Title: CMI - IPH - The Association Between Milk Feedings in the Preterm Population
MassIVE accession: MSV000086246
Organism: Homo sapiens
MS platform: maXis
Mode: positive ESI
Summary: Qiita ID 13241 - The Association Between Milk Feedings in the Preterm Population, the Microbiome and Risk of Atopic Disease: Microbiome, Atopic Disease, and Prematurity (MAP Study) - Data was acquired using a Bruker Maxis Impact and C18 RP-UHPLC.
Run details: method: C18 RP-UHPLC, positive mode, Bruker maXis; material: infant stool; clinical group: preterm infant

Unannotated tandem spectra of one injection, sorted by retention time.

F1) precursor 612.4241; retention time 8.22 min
```
117.093: 21,
123.044: 12,
175.136: 12,
181.087: 10,
237.114: 11,
315.106: 12,
337.110: 17,
389.256: 17,
429.291: 9,
447.301: 12,
505.343: 10,
563.380: 10,
609.417: 23,
612.423: 999
```

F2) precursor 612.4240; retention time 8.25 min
```
99.083: 14,
117.093: 29,
123.044: 18,
269.140: 11,
283.265: 13,
313.205: 14,
315.102: 14,
337.108: 16,
389.259: 15,
447.297: 18,
505.348: 11,
563.385: 13,
609.412: 15,
612.423: 999
```

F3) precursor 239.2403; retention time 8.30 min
```
67.057: 170,
81.071: 209,
93.071: 74,
95.087: 449,
105.035: 999,
109.104: 115,
123.081: 75,
135.080: 54,
163.077: 295
```

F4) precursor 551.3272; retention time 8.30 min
```
137.060: 19,
195.092: 17,
197.080: 20,
313.209: 23,
331.221: 43,
421.187: 18,
449.257: 114,
450.260: 33,
451.271: 54,
477.254: 128,
478.254: 29,
495.265: 47,
549.314: 32,
551.327: 999
```

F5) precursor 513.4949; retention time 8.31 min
```
71.088: 101,
83.087: 92,
85.103: 151,
95.087: 218,
97.103: 84,
109.103: 165,
123.043: 112,
123.118: 102,
195.096: 78,
239.240: 414,
257.251: 999,
258.255: 182,
275.262: 405,
276.266: 92
```

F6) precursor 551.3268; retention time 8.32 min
```
123.043: 12,
313.209: 14,
331.223: 22,
421.187: 20,
449.258: 113,
450.261: 33,
451.273: 59,
452.275: 16,
477.253: 102,
478.256: 29,
495.262: 50,
496.265: 15,
549.312: 18,
551.327: 999
```

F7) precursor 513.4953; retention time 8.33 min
```
71.088: 194,
85.104: 115,
95.088: 249,
109.104: 217,
123.043: 159,
195.094: 157,
197.083: 122,
209.079: 111,
237.112: 122,
239.239: 514,
257.252: 999,
258.254: 285,
275.262: 423,
276.264: 116
```

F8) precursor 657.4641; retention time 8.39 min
```
123.044: 50,
137.060: 37,
169.027: 32,
195.102: 37,
209.079: 32,
211.097: 26,
237.115: 32,
267.126: 34,
337.110: 31,
341.161: 42,
345.158: 27,
363.144: 26,
655.335: 26,
657.465: 999
```

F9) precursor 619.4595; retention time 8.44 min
```
289.946: 61,
331.959: 105,
351.964: 86,
353.961: 47,
393.975: 219,
413.982: 135,
415.979: 138,
455.993: 184,
457.991: 65,
475.999: 199,
477.996: 414,
540.012: 999,
541.013: 89,
558.024: 324
```

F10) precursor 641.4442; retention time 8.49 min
```
117.093: 32,
137.009: 16,
171.016: 34,
175.133: 16,
209.080: 21,
325.170: 17,
325.204: 23,
331.215: 16,
337.108: 36,
391.309: 36,
447.299: 26,
563.385: 17,
639.386: 17,
641.443: 999
```

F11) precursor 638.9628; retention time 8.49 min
```
117.093: 576,
123.043: 576,
171.016: 999,
175.136: 617,
181.089: 548,
209.081: 744,
233.179: 573,
237.114: 523,
255.122: 495,
325.203: 805,
337.109: 839,
338.112: 473,
365.143: 600,
637.365: 518
```

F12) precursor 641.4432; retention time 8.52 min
```
137.059: 43,
153.005: 37,
155.019: 25,
171.016: 93,
181.084: 25,
197.082: 27,
209.083: 30,
223.097: 25,
325.203: 43,
329.161: 29,
337.111: 78,
389.255: 25,
391.315: 64,
641.443: 999
```

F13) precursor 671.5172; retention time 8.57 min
```
97.067: 28,
123.045: 38,
125.001: 21,
137.058: 33,
181.085: 39,
195.099: 29,
197.082: 24,
209.085: 26,
253.111: 32,
255.126: 24,
337.117: 26,
365.142: 22,
367.123: 33,
671.515: 999
```

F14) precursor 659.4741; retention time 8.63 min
```
117.093: 896,
123.044: 501,
137.060: 360,
175.136: 999,
233.178: 497,
313.200: 348,
331.215: 592,
389.259: 843,
429.291: 305,
447.300: 914,
505.346: 688,
563.382: 639,
621.429: 379,
657.410: 292
```

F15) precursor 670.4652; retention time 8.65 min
```
117.093: 30,
123.044: 13,
175.136: 21,
181.087: 12,
195.101: 13,
313.203: 10,
331.213: 13,
365.141: 14,
389.258: 15,
447.303: 13,
505.343: 15,
563.381: 11,
621.430: 17,
670.465: 999
```

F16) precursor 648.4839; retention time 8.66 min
```
87.046: 149,
99.083: 87,
108.087: 85,
115.078: 118,
117.093: 262,
123.045: 74,
123.081: 72,
157.125: 207,
175.137: 154,
233.180: 84,
255.124: 102,
337.110: 999,
338.114: 114,
489.343: 77
```

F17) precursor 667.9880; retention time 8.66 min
```
117.093: 324,
175.136: 486,
233.179: 231,
313.202: 199,
323.090: 221,
365.142: 302,
389.259: 261,
390.259: 236,
447.296: 388,
563.385: 313,
621.424: 200,
664.396: 225,
665.446: 999,
666.450: 640
```

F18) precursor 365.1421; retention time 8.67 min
```
81.072: 122,
95.088: 114,
107.089: 115,
119.087: 133,
123.044: 97,
131.088: 159,
133.104: 82,
135.122: 82,
145.104: 175,
147.120: 117,
149.026: 114,
159.119: 306,
163.077: 98,
365.142: 999
```

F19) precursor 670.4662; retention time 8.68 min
```
117.093: 25,
157.106: 8,
175.137: 16,
186.127: 8,
209.079: 8,
233.178: 11,
331.216: 11,
365.143: 8,
389.258: 17,
447.303: 22,
505.343: 17,
563.387: 14,
621.431: 25,
670.465: 999
```

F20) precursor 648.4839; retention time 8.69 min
```
87.046: 189,
99.082: 106,
108.088: 177,
115.079: 186,
117.094: 353,
123.045: 108,
137.109: 102,
157.125: 159,
175.136: 273,
181.086: 105,
197.083: 94,
337.111: 999,
338.117: 124,
445.318: 92
```

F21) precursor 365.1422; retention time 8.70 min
```
95.087: 97,
121.064: 68,
123.046: 83,
123.083: 73,
135.121: 59,
149.024: 95,
179.103: 52,
185.135: 50,
363.190: 66,
365.141: 999
```

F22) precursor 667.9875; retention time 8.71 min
```
117.093: 236,
123.044: 215,
175.135: 212,
323.093: 212,
325.204: 198,
365.145: 250,
389.259: 170,
401.291: 324,
447.301: 340,
505.343: 237,
664.396: 250,
664.907: 168,
665.448: 999,
666.454: 344
```

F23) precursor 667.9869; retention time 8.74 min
```
117.095: 184,
123.043: 169,
323.091: 305,
325.208: 219,
337.114: 173,
365.140: 358,
401.294: 541,
402.296: 164,
407.209: 383,
563.383: 220,
664.403: 463,
664.898: 192,
665.451: 999,
666.445: 474
```

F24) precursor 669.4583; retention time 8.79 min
```
115.079: 39,
121.017: 48,
123.044: 54,
171.017: 63,
195.098: 45,
329.161: 43,
353.162: 48,
365.141: 72,
391.312: 51,
407.209: 49,
666.446: 147,
667.404: 56,
667.453: 50,
669.455: 999
```

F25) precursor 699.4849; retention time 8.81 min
```
117.093: 25,
123.045: 16,
137.060: 21,
175.137: 16,
197.082: 14,
209.082: 17,
223.099: 15,
385.186: 14,
447.301: 17,
563.384: 14,
696.431: 40,
696.931: 32,
697.434: 15,
699.485: 999
```

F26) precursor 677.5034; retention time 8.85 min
```
87.046: 198,
99.082: 192,
108.088: 127,
115.077: 292,
117.093: 416,
157.125: 360,
175.135: 286,
233.177: 157,
337.109: 531,
365.140: 999,
366.141: 129,
674.416: 350,
674.918: 145,
675.411: 134
```

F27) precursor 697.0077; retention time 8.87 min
```
117.094: 999,
123.042: 535,
137.059: 442,
157.106: 473,
175.135: 868,
233.178: 657,
237.114: 440,
313.204: 453,
389.255: 831,
447.301: 732,
505.340: 703,
563.386: 675,
621.425: 959,
679.468: 548
```

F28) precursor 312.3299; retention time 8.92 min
```
60.048: 110,
71.089: 42,
72.082: 35,
85.104: 89,
95.049: 35,
97.068: 39,
102.092: 36,
105.035: 427,
109.104: 44,
123.081: 67,
149.061: 745,
181.085: 55,
310.316: 419,
312.330: 999
```

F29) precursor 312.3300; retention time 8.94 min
```
60.049: 99,
97.104: 46,
99.046: 40,
105.036: 424,
116.109: 48,
123.043: 52,
133.103: 40,
139.077: 47,
149.062: 999,
150.064: 43,
161.134: 42,
181.088: 53,
310.314: 348,
312.329: 779
```

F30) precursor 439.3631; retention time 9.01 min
```
109.101: 68,
123.044: 154,
124.046: 65,
135.121: 71,
149.099: 95,
149.134: 74,
164.082: 76,
179.073: 71,
181.085: 123,
193.087: 82,
209.080: 145,
287.241: 114,
293.141: 77,
439.361: 999
```

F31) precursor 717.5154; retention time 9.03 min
```
99.082: 290,
115.077: 258,
117.094: 999,
157.106: 264,
175.136: 805,
233.177: 489,
313.201: 335,
331.216: 295,
389.257: 821,
447.299: 792,
505.339: 537,
563.385: 409,
621.425: 484,
679.470: 501
```

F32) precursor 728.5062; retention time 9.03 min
```
117.092: 28,
123.044: 13,
175.134: 24,
233.175: 13,
389.256: 29,
447.299: 28,
505.339: 26,
563.386: 14,
621.421: 15,
679.464: 13,
724.978: 37,
725.471: 31,
725.969: 15,
728.506: 999
```

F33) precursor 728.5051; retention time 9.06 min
```
117.093: 22,
175.135: 19,
186.125: 14,
233.178: 13,
313.203: 8,
389.255: 19,
447.298: 30,
505.340: 12,
563.384: 18,
621.428: 13,
679.464: 14,
724.978: 18,
725.470: 16,
728.505: 999
```

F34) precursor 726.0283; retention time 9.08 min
```
117.093: 999,
175.135: 586,
233.177: 409,
331.214: 297,
389.253: 796,
447.298: 939,
505.340: 858,
563.386: 596,
593.334: 299,
621.422: 465,
679.465: 333,
723.399: 614,
724.406: 369,
724.473: 979
```

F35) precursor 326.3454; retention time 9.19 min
```
60.048: 87,
107.088: 61,
111.082: 70,
121.103: 63,
123.044: 104,
123.082: 90,
181.085: 59,
183.065: 69,
197.081: 61,
256.266: 148,
284.298: 87,
324.154: 86,
324.330: 999,
326.346: 505
```

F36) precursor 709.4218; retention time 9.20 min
```
197.083: 35,
237.110: 32,
279.066: 35,
357.267: 48,
365.138: 120,
366.143: 50,
401.294: 68,
577.263: 38,
579.288: 46,
651.344: 55,
653.357: 92,
654.358: 32,
707.406: 420,
709.421: 999
```

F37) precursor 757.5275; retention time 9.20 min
```
123.045: 16,
175.135: 24,
181.088: 14,
365.139: 15,
389.256: 21,
447.298: 27,
505.342: 25,
563.387: 24,
621.423: 22,
679.470: 15,
737.503: 15,
754.504: 59,
755.500: 27,
757.526: 999
```

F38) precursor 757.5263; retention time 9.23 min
```
117.093: 21,
157.103: 10,
175.134: 19,
186.127: 14,
389.257: 30,
447.299: 22,
505.341: 19,
563.381: 25,
564.386: 9,
621.426: 16,
679.467: 16,
737.512: 13,
754.500: 28,
757.527: 999
```

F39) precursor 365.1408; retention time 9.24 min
```
109.069: 59,
123.041: 75,
123.083: 52,
155.083: 46,
163.075: 78,
179.106: 64,
193.000: 55,
193.086: 107,
237.114: 84,
307.159: 72,
363.182: 61,
363.215: 87,
363.257: 47,
365.138: 999
```

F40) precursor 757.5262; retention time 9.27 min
```
117.093: 22,
175.134: 19,
331.214: 8,
389.256: 29,
447.298: 24,
505.339: 23,
506.341: 9,
563.382: 20,
621.422: 16,
679.469: 13,
737.512: 11,
754.497: 15,
755.507: 9,
757.526: 999
```

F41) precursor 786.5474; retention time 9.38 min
```
117.093: 18,
123.044: 20,
175.135: 23,
186.126: 19,
233.178: 15,
389.256: 24,
447.296: 19,
505.341: 23,
563.385: 17,
621.426: 17,
679.470: 23,
680.468: 12,
737.508: 16,
786.545: 999
```

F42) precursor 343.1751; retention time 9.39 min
```
105.035: 999,
106.037: 109,
109.104: 71,
123.043: 66,
123.083: 97,
163.077: 708,
183.064: 116,
209.079: 151,
211.096: 77,
255.122: 105,
284.297: 79,
341.158: 67,
341.197: 107,
343.175: 64
```

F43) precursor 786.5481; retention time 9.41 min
```
117.092: 18,
175.133: 13,
186.126: 11,
313.202: 13,
331.213: 10,
389.256: 23,
447.298: 27,
505.341: 27,
563.384: 23,
564.388: 10,
621.423: 24,
679.467: 17,
737.511: 14,
786.547: 999
```

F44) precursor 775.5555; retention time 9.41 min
```
115.077: 320,
117.093: 891,
175.135: 776,
233.175: 486,
313.201: 371,
331.212: 403,
389.254: 843,
447.297: 999,
448.299: 365,
505.337: 705,
563.381: 621,
621.427: 731,
679.466: 439,
737.513: 473
```

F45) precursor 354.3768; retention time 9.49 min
```
88.077: 15,
102.093: 20,
223.098: 14,
284.298: 466,
285.303: 80,
354.376: 999
```

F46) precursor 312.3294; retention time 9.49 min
```
95.085: 65,
105.036: 237,
123.082: 51,
137.058: 52,
137.098: 54,
149.062: 415,
181.085: 182,
237.110: 79,
310.314: 315,
312.330: 999
```

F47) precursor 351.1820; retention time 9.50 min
```
60.048: 72,
121.065: 122,
123.045: 114,
123.081: 91,
163.078: 70,
223.095: 80,
235.131: 102,
237.111: 130,
284.297: 999,
285.302: 161,
291.162: 94,
349.197: 155,
349.234: 80,
349.280: 72
```

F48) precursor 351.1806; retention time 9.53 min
```
95.085: 125,
109.104: 140,
123.041: 131,
137.062: 110,
181.085: 151,
193.084: 175,
284.297: 999,
285.304: 119,
291.126: 118,
291.159: 125,
293.136: 154,
349.169: 131,
349.199: 305,
351.179: 209
```

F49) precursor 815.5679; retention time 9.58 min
```
117.093: 21,
157.105: 15,
175.134: 21,
186.125: 13,
331.212: 14,
389.256: 29,
447.296: 25,
505.339: 29,
563.380: 35,
621.426: 27,
679.467: 22,
737.506: 19,
795.553: 13,
815.567: 999
```

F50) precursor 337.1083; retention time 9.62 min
```
95.087: 71,
111.083: 91,
121.064: 84,
123.083: 70,
163.074: 84,
193.084: 73,
209.081: 81,
221.121: 102,
223.095: 110,
277.145: 111,
284.300: 118,
335.183: 93,
335.222: 167,
337.108: 999
```

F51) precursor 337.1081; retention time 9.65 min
```
83.086: 164,
97.066: 151,
100.078: 190,
109.102: 143,
137.095: 152,
139.112: 151,
181.081: 140,
193.082: 132,
209.079: 237,
279.161: 139,
335.152: 151,
335.185: 219,
335.222: 163,
337.108: 999
```

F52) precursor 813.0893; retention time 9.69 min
```
117.093: 595,
123.043: 461,
175.134: 703,
186.127: 353,
389.257: 703,
447.296: 679,
505.341: 606,
563.382: 606,
621.422: 568,
634.584: 641,
679.470: 430,
737.507: 583,
795.548: 329,
811.536: 999
```

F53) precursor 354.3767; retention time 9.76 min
```
60.047: 48,
95.086: 48,
121.064: 35,
121.102: 54,
123.044: 42,
123.119: 38,
179.067: 35,
183.063: 45,
209.081: 44,
223.095: 48,
284.297: 184,
352.221: 40,
352.361: 999,
354.374: 440
```

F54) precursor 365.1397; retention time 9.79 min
```
60.047: 104,
121.063: 78,
121.100: 85,
123.043: 88,
181.085: 86,
193.086: 138,
195.101: 65,
223.095: 74,
235.095: 66,
237.112: 95,
243.103: 89,
363.214: 103,
363.254: 104,
365.139: 999
```

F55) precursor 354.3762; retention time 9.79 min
```
86.098: 55,
223.096: 37,
284.297: 68,
352.361: 999,
354.374: 218
```

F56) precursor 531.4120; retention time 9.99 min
```
105.002: 685,
123.042: 220,
137.059: 125,
179.068: 60,
181.085: 95,
193.085: 75,
195.100: 98,
197.080: 154,
209.078: 85,
237.115: 77,
255.122: 146,
267.121: 77,
345.214: 87,
529.463: 999
```

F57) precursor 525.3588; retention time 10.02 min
```
97.065: 33,
123.042: 97,
163.075: 33,
179.070: 33,
181.086: 50,
193.086: 35,
195.096: 82,
197.079: 47,
205.083: 35,
209.081: 57,
223.095: 34,
237.115: 49,
267.118: 55,
525.359: 999
```

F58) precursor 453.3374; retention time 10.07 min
```
121.063: 94,
123.043: 217,
137.060: 118,
179.069: 83,
181.085: 77,
187.038: 999,
188.041: 68,
193.085: 104,
197.082: 65,
205.049: 101,
209.079: 143,
221.117: 93,
237.112: 75,
453.337: 103
```

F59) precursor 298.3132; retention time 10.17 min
```
85.104: 70,
95.087: 102,
97.065: 50,
99.047: 62,
116.109: 71,
123.083: 78,
125.063: 53,
135.081: 55,
151.078: 59,
180.073: 66,
228.233: 65,
238.112: 52,
296.298: 86,
298.313: 999
```

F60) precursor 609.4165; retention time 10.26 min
```
123.043: 130,
137.059: 82,
195.096: 79,
197.079: 79,
221.114: 54,
223.096: 64,
295.155: 65,
311.151: 49,
365.146: 52,
389.251: 69,
409.268: 60,
447.294: 73,
563.373: 51,
609.416: 999
```

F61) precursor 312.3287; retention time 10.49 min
```
60.048: 74,
71.088: 88,
85.102: 66,
109.103: 61,
111.046: 59,
116.109: 51,
123.081: 88,
137.101: 77,
149.061: 87,
181.084: 143,
183.064: 136,
256.263: 77,
310.311: 276,
312.328: 999
```

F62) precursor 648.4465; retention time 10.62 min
```
123.043: 53,
137.058: 36,
195.098: 33,
255.122: 30,
329.161: 41,
337.106: 90,
380.247: 29,
389.255: 48,
438.292: 41,
447.292: 43,
505.340: 33,
563.379: 44,
621.422: 39,
648.444: 999
```

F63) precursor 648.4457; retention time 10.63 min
```
123.043: 48,
137.058: 37,
197.080: 32,
255.119: 27,
329.157: 32,
337.109: 56,
409.271: 33,
447.297: 50,
467.313: 34,
496.331: 33,
505.343: 36,
563.378: 30,
621.423: 37,
648.446: 999
```

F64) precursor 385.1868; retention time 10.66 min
```
121.063: 373,
123.044: 401,
125.020: 102,
137.058: 284,
165.054: 113,
179.067: 234,
179.105: 210,
181.087: 311,
183.064: 508,
197.080: 226,
237.111: 164,
253.105: 134,
255.122: 999,
382.406: 270
```

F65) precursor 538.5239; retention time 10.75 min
```
123.043: 46,
181.086: 46,
236.240: 75,
252.270: 105,
264.271: 999,
265.275: 211,
282.283: 136,
283.286: 35,
535.326: 32,
536.586: 44
```

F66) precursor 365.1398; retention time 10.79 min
```
121.065: 103,
123.043: 148,
163.075: 93,
165.053: 77,
179.070: 83,
181.088: 121,
191.068: 80,
193.087: 124,
195.100: 78,
209.080: 82,
251.125: 99,
363.176: 95,
363.258: 111,
365.139: 999
```

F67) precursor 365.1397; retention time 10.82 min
```
121.063: 98,
123.043: 125,
163.074: 98,
179.068: 96,
181.086: 151,
193.086: 130,
209.080: 109,
223.096: 90,
237.111: 137,
293.139: 85,
363.175: 119,
363.218: 127,
363.251: 120,
365.140: 999
```

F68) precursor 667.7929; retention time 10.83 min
```
123.043: 68,
137.058: 44,
181.085: 33,
195.101: 28,
255.121: 33,
389.256: 35,
409.270: 44,
438.293: 27,
447.298: 41,
467.312: 33,
496.334: 27,
505.338: 31,
665.539: 23,
667.793: 999
```

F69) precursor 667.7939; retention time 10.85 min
```
123.043: 44,
197.079: 21,
237.110: 21,
255.123: 28,
389.254: 25,
409.272: 22,
438.292: 36,
447.297: 32,
467.311: 28,
496.333: 26,
505.338: 25,
563.381: 32,
665.531: 25,
667.793: 999
```

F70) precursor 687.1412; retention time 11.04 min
```
123.044: 61,
137.059: 59,
181.084: 33,
197.080: 38,
237.111: 48,
253.108: 37,
255.121: 36,
329.158: 46,
409.273: 45,
447.298: 38,
505.337: 35,
679.466: 34,
685.443: 225,
687.142: 999
```

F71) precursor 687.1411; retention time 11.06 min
```
123.043: 42,
137.058: 32,
179.071: 28,
253.105: 26,
255.122: 45,
380.251: 30,
409.272: 29,
438.292: 26,
447.293: 36,
505.340: 26,
685.442: 410,
685.536: 29,
685.579: 24,
687.141: 999
```

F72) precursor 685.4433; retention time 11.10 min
```
123.043: 40,
137.059: 30,
181.086: 22,
195.102: 21,
253.105: 20,
255.121: 25,
389.256: 22,
409.270: 21,
447.297: 24,
496.332: 24,
505.342: 25,
679.463: 25,
683.598: 25,
685.441: 999
```

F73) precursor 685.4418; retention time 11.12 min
```
123.043: 25,
209.079: 17,
237.110: 16,
255.121: 15,
329.160: 16,
389.254: 23,
409.268: 18,
438.292: 17,
447.296: 20,
467.317: 20,
505.333: 16,
679.469: 15,
683.604: 16,
685.441: 999
```

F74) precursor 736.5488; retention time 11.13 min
```
74.098: 999,
75.104: 84,
123.043: 195,
137.058: 140,
165.055: 75,
181.084: 146,
195.099: 175,
197.079: 90,
209.079: 91,
255.120: 111,
295.154: 77,
341.159: 131,
385.186: 76,
495.274: 75
```

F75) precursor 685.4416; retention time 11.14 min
```
123.042: 42,
137.060: 30,
197.082: 26,
255.125: 32,
313.201: 30,
380.248: 32,
389.255: 26,
409.769: 28,
438.293: 32,
467.311: 31,
505.337: 30,
621.423: 30,
679.462: 44,
685.441: 999
```

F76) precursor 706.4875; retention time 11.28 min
```
123.044: 78,
137.058: 32,
181.085: 46,
221.117: 32,
237.110: 43,
239.091: 36,
251.131: 32,
255.121: 74,
329.162: 39,
365.139: 81,
409.267: 33,
447.295: 36,
467.313: 32,
706.488: 999
```

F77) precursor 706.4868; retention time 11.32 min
```
123.043: 49,
137.058: 31,
181.083: 24,
195.100: 22,
197.080: 28,
255.123: 37,
365.141: 31,
387.203: 21,
389.251: 20,
409.269: 30,
438.291: 33,
447.295: 22,
467.311: 21,
706.489: 999
```

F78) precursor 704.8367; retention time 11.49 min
```
123.043: 766,
181.085: 579,
197.079: 559,
209.079: 738,
211.097: 470,
255.123: 999,
309.282: 646,
365.139: 925,
380.251: 503,
409.270: 632,
438.296: 640,
438.800: 419,
467.308: 534,
679.461: 409
```

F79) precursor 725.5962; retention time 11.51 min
```
123.042: 55,
137.059: 38,
181.084: 34,
195.099: 42,
197.079: 28,
209.080: 36,
237.110: 26,
251.127: 23,
253.105: 24,
255.121: 32,
267.122: 22,
496.332: 23,
685.440: 33,
725.596: 999
```

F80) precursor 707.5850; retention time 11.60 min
```
123.042: 65,
137.057: 44,
181.084: 23,
193.084: 21,
195.099: 25,
197.081: 35,
209.083: 21,
237.111: 25,
251.128: 22,
365.140: 47,
366.142: 26,
679.458: 21,
705.385: 23,
707.585: 999
```

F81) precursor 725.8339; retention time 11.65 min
```
123.043: 50,
137.058: 26,
181.086: 34,
197.079: 37,
251.127: 23,
380.252: 22,
385.183: 21,
389.254: 23,
409.268: 33,
438.287: 29,
467.310: 21,
496.332: 24,
621.419: 22,
725.834: 999
```

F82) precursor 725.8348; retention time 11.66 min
```
123.042: 35,
137.059: 17,
209.080: 17,
237.110: 22,
255.122: 17,
409.268: 23,
438.287: 19,
447.294: 32,
467.309: 26,
496.332: 19,
505.340: 19,
525.355: 28,
685.438: 25,
725.833: 999
```

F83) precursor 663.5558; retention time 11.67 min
```
123.042: 33,
177.090: 20,
181.086: 25,
183.065: 20,
193.083: 26,
197.078: 30,
209.082: 20,
221.116: 20,
255.122: 33,
265.105: 21,
365.142: 25,
661.448: 23,
661.542: 25,
663.557: 999
```

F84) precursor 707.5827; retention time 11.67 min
```
123.042: 60,
137.058: 36,
181.086: 34,
197.080: 28,
209.079: 27,
211.095: 22,
237.112: 27,
255.121: 37,
323.151: 21,
329.159: 23,
365.140: 63,
366.143: 22,
705.412: 29,
707.584: 999
```

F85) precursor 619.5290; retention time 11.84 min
```
123.043: 38,
181.085: 35,
197.077: 54,
209.079: 28,
255.119: 28,
393.969: 32,
475.995: 35,
477.993: 44,
540.008: 135,
558.013: 53,
617.347: 28,
617.419: 30,
617.517: 45,
619.530: 999
```

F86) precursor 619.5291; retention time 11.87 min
```
123.042: 56,
137.058: 31,
181.085: 27,
183.065: 28,
195.101: 35,
197.079: 49,
255.122: 27,
279.121: 26,
329.160: 47,
477.992: 62,
540.008: 127,
558.022: 52,
617.512: 43,
619.529: 999
```

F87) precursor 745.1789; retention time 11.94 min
```
123.042: 70,
137.058: 40,
181.083: 30,
183.063: 26,
195.099: 25,
197.079: 35,
209.078: 29,
211.091: 25,
255.120: 55,
387.198: 31,
409.266: 38,
438.789: 27,
496.325: 25,
745.178: 999
```

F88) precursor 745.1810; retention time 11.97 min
```
123.042: 71,
137.057: 39,
181.084: 29,
197.078: 38,
255.121: 38,
267.117: 45,
329.159: 46,
380.248: 29,
385.183: 51,
389.255: 26,
409.268: 31,
525.350: 41,
583.390: 26,
745.180: 999
```
